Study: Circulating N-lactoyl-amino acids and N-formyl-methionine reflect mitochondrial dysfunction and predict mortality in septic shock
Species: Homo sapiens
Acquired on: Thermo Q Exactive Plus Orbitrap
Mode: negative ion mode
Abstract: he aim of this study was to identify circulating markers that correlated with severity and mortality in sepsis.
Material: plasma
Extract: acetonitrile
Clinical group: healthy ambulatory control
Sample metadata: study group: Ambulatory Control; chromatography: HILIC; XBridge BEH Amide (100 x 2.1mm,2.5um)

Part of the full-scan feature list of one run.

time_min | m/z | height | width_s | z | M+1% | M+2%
3.71 | 245.013 | 9.7e4 | 5 | - | - | -
3.71 | 123.048 | 9.6e4 | 11 | - | - | -
3.71 | 303.052 | 9.2e4 | 12 | - | - | -
3.71 | 269.212 | 8.4e4 | 17 | - | - | -
3.71 | 184.061 | 7.8e4 | 12 | - | - | -
3.71 | 171.066 | 7.7e4 | 14 | - | - | -
3.71 | 206.017 | 7.7e4 | 11 | - | - | -
3.71 | 317.114 | 7.1e4 | 5 | - | - | -
3.71 | 201.035 | 6.5e4 | 14 | - | - | -
3.71 | 139.051 | 6.2e4 | 17 | - | - | -
3.71 | 156.030 | 5.8e4 | 10 | - | - | -
3.71 | 253.218 | 5.4e4 | 17 | - | - | -
3.71 | 338.174 | 4.9e4 | 6 | - | - | -
3.71 | 156.058 | 4.6e4 | 20 | - | - | -
3.71 | 100.041 | 4.6e4 | 12 | - | - | -
3.71 | 133.014 | 4.0e4 | 30 | - | - | -
3.71 | 172.098 | 4.0e4 | 12 | - | - | -
3.71 | 154.026 | 3.7e4 | 9 | - | - | -
3.71 | 127.076 | 3.7e4 | 15 | - | - | -
3.73 | 167.046 | 4.7e5 | 11 | - | - | -
3.73 | 115.040 | 4.4e5 | 17 | - | - | -
3.73 | 144.030 | 3.8e5 | 5 | - | - | -
3.73 | 180.034 | 2.9e5 | 4 | - | - | -
3.73 | 254.040 | 2.1e5 | 9 | - | - | -
3.73 | 328.998 | 1.6e5 | 9 | - | - | -
3.73 | 284.991 | 1.3e5 | 6 | - | - | -
3.73 | 332.017 | 1.3e5 | 5 | - | - | -
3.73 | 252.080 | 1.3e5 | 5 | - | - | -
3.73 | 84.009 | 1.2e5 | 19 | - | - | -
3.73 | 137.024 | 1.1e5 | 16 | - | - | -
3.73 | 110.025 | 1.1e5 | 20 | - | - | -
3.73 | 406.975 | 9.5e4 | 6 | - | - | -
3.73 | 122.025 | 8.9e4 | 41 | - | - | -
3.73 | 347.171 | 8.4e4 | 6 | - | - | -
3.73 | 288.010 | 8.2e4 | 6 | - | - | -
3.73 | 125.900 | 7.8e4 | 12 | - | - | -
3.73 | 171.103 | 7.5e4 | 36 | - | - | -
3.73 | 233.045 | 7.5e4 | 9 | - | - | -
3.73 | 159.103 | 7.5e4 | 11 | - | - | -
3.73 | 328.002 | 6.9e4 | 10 | - | - | -
3.73 | 123.020 | 6.6e4 | 14 | - | - | -
3.73 | 263.128 | 6.3e4 | 7 | - | - | -
3.73 | 126.020 | 4.4e4 | 31 | - | - | -
3.73 | 102.056 | 3.0e4 | 16 | - | - | -
3.76 | 139.007 | 2.9e5 | 4 | - | - | -
3.76 | 158.046 | 2.5e5 | 7 | - | - | -
3.76 | 332.916 | 2.1e5 | 6 | - | - | -
3.76 | 278.938 | 1.1e5 | 22 | - | - | -
3.76 | 356.916 | 7.3e4 | 22 | - | - | -
3.76 | 305.054 | 6.3e4 | 9 | - | - | -
3.76 | 395.127 | 6.1e4 | 6 | - | - | -
3.76 | 277.941 | 6.0e4 | 15 | - | - | -
3.76 | 380.906 | 5.2e4 | 9 | - | - | -
3.76 | 89.028 | 3.8e4 | 10 | - | - | -
3.76 | 102.038 | 3.6e4 | 22 | - | - | -
3.76 | 94.972 | 3.5e4 | 31 | - | - | -
3.76 | 169.087 | 2.9e4 | 14 | - | - | -
3.78 | 230.997 | 2.7e5 | 6 | - | - | -
3.78 | 100.004 | 1.7e5 | 17 | - | - | -
3.78 | 128.047 | 1.7e5 | 7 | - | - | -
3.78 | 243.160 | 1.2e5 | 6 | - | - | -
3.78 | 230.023 | 8.8e4 | 10 | - | - | -
3.78 | 308.124 | 8.5e4 | 5 | - | - | -
3.78 | 479.229 | 8.4e4 | 7 | - | - | -
3.78 | 361.151 | 6.3e4 | 6 | - | - | -
3.78 | 136.052 | 4.4e4 | 16 | - | - | -
3.80 | 305.034 | 8.3e5 | 6 | 1 | 12 | -
3.80 | 345.156 | 1.9e5 | 9 | - | - | -
3.80 | 217.108 | 1.5e5 | 7 | - | - | -
3.80 | 325.166 | 1.3e5 | 6 | - | - | -
3.80 | 143.131 | 9.9e4 | 5 | - | - | -
3.80 | 327.162 | 9.3e4 | 5 | - | - | -
3.80 | 177.040 | 8.2e4 | 15 | - | - | -
3.80 | 187.121 | 7.1e4 | 5 | - | - | -
3.80 | 137.987 | 5.1e4 | 9 | - | - | -
3.80 | 105.038 | 4.7e4 | 34 | - | - | -
3.80 | 287.090 | 4.4e4 | 5 | - | - | -
3.82 | 208.935 | 6.2e5 | 9 | - | - | -
3.82 | 210.932 | 2.6e5 | 9 | - | - | -
3.82 | 159.030 | 1.9e5 | 14 | - | - | -
3.82 | 631.241 | 1.5e5 | 7 | - | - | -
3.82 | 242.044 | 1.2e5 | 7 | - | - | -
3.82 | 289.189 | 1.1e5 | 6 | - | - | -
3.82 | 190.018 | 1.0e5 | 9 | - | - | -
3.82 | 125.900 | 9.4e4 | 7 | - | - | -
3.82 | 157.087 | 7.5e4 | 38 | - | - | -
3.82 | 238.969 | 7.3e4 | 6 | - | - | -
3.82 | 303.002 | 7.2e4 | 10 | - | - | -
3.82 | 299.090 | 6.0e4 | 6 | - | - | -
3.82 | 209.934 | 5.4e4 | 13 | - | - | -
3.82 | 114.935 | 5.3e4 | 16 | - | - | -
3.82 | 113.036 | 5.0e4 | 25 | - | - | -
3.82 | 138.890 | 4.9e4 | 10 | - | - | -
3.82 | 255.114 | 4.3e4 | 7 | - | - | -
3.84 | 315.042 | 7.7e5 | 9 | 1 | 11 | -
3.84 | 160.936 | 7.1e5 | 5 | - | - | -
3.84 | 135.895 | 6.8e5 | 9 | - | - | -
3.84 | 246.992 | 6.4e5 | 6 | - | - | -
3.84 | 333.022 | 6.2e5 | 6 | 1 | 15 | 36
3.84 | 252.942 | 6.0e5 | 37 | - | - | -
